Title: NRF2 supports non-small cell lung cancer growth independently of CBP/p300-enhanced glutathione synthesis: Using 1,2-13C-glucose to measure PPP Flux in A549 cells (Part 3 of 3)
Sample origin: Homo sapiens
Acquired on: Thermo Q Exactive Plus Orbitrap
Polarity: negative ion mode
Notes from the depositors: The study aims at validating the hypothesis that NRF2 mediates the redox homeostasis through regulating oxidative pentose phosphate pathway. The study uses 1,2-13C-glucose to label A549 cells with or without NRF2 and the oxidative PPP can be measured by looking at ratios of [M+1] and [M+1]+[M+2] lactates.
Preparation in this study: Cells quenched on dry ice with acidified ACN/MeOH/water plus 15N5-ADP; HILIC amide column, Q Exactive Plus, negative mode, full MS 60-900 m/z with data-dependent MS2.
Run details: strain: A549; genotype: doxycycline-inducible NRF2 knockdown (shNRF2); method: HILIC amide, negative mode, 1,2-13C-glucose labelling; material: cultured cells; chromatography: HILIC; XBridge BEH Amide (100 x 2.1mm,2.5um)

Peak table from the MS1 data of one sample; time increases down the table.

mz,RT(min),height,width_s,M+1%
132.899,3.26,9.2e5,17,-
236.079,3.26,8.1e5,2,-
136.060,3.26,6.7e5,2,-
112.039,3.26,5.5e5,2,-
172.024,3.26,5.2e5,2,-
250.945,3.26,5.1e5,1,-
154.880,3.26,4.9e5,2,-
200.039,3.26,4.8e5,2,-
329.923,3.26,4.3e5,2,-
298.011,3.26,4.1e5,2,-
341.054,3.26,4.1e5,2,-
139.050,3.26,3.5e5,2,-
275.982,3.26,3.5e5,1,-
114.018,3.26,3.4e5,3,-
110.975,3.26,3.0e5,2,-
131.009,3.26,2.8e6,2,-
209.934,3.26,2.4e6,1,-
116.971,3.26,2.3e6,2,-
172.957,3.26,2.2e6,2,-
232.924,3.26,2.2e6,1,-
78.958,3.26,2.1e6,3,-
312.909,3.26,1.6e6,1,26
174.946,3.26,1.5e6,2,-
250.981,3.26,1.5e6,1,-
132.945,3.26,1.4e6,1,-
155.045,3.26,1.4e6,2,-
188.968,3.26,1.3e6,1,-
268.801,3.26,1.3e6,3,-
270.798,3.26,1.0e6,3,-
266.804,3.26,9.7e5,2,-
237.082,3.26,8.6e5,2,-
217.108,3.26,7.4e5,2,-
154.946,3.26,6.8e5,2,-
300.968,3.26,6.6e5,1,-
268.901,3.26,6.6e5,1,-
286.051,3.26,6.2e5,2,-
220.971,3.26,6.2e5,2,-
252.978,3.26,5.9e5,2,-
91.030,3.26,5.7e5,5,-
346.872,3.26,5.3e5,8,-
236.929,3.26,5.3e5,1,-
311.912,3.26,4.9e5,1,-
297.032,3.26,4.9e5,2,-
348.869,3.26,4.3e5,4,-
238.085,3.26,4.3e5,2,-
122.975,3.26,4.1e5,4,-
143.045,3.26,4.1e5,2,-
231.087,3.26,3.9e5,2,-
272.795,3.26,3.9e5,2,-
205.071,3.26,3.8e5,3,-
306.077,3.26,3.8e5,1,-
73.028,3.26,3.7e5,8,-
195.810,3.26,3.7e5,2,-
222.968,3.26,3.6e5,2,-
373.102,3.26,3.6e5,2,-
233.924,3.26,3.4e5,2,-
259.040,3.26,3.2e5,3,-
202.072,3.26,3.1e5,2,-
157.050,3.26,3.1e5,3,-
188.092,3.26,3.0e5,2,-
168.989,3.26,5.0e6,3,-
286.912,3.26,3.9e6,1,-
123.901,3.26,3.6e6,10,-
61.017,3.26,2.7e6,2,-
288.909,3.26,2.0e6,1,-
303.013,3.26,1.6e6,1,-
114.935,3.26,1.4e6,1,-
185.045,3.26,1.3e6,1,-
169.833,3.26,1.2e6,2,-
283.264,3.26,1.2e6,6,-
211.931,3.26,9.3e5,1,-
371.105,3.26,8.6e5,2,-
275.036,3.26,8.1e5,2,-
118.968,3.26,7.8e5,2,-
246.135,3.26,7.3e5,3,-
305.010,3.26,6.2e5,2,-
321.024,3.26,5.9e5,2,-
260.150,3.26,5.6e5,2,-
398.104,3.26,5.1e5,1,-
301.051,3.26,4.7e5,2,-
342.078,3.26,4.1e5,1,-
95.951,3.26,4.0e5,3,-
300.068,3.26,3.9e5,2,-
269.249,3.26,3.9e5,7,-
239.089,3.26,3.9e5,2,-
119.034,3.26,3.4e5,9,-
225.010,3.26,3.3e5,2,-
267.054,3.26,3.1e5,1,-
332.059,3.26,3.1e5,2,-
166.983,3.26,3.1e5,2,-
277.033,3.26,3.1e5,2,-
373.235,3.26,3.0e5,3,-
61.987,3.27,2.2e6,5,-
82.953,3.27,1.3e6,5,-
167.836,3.27,1.1e6,2,-
155.001,3.27,1.0e6,5,-
170.832,3.27,9.9e5,2,-
173.003,3.27,8.0e5,2,-
294.032,3.27,7.5e5,2,-
130.956,3.27,7.1e5,4,-
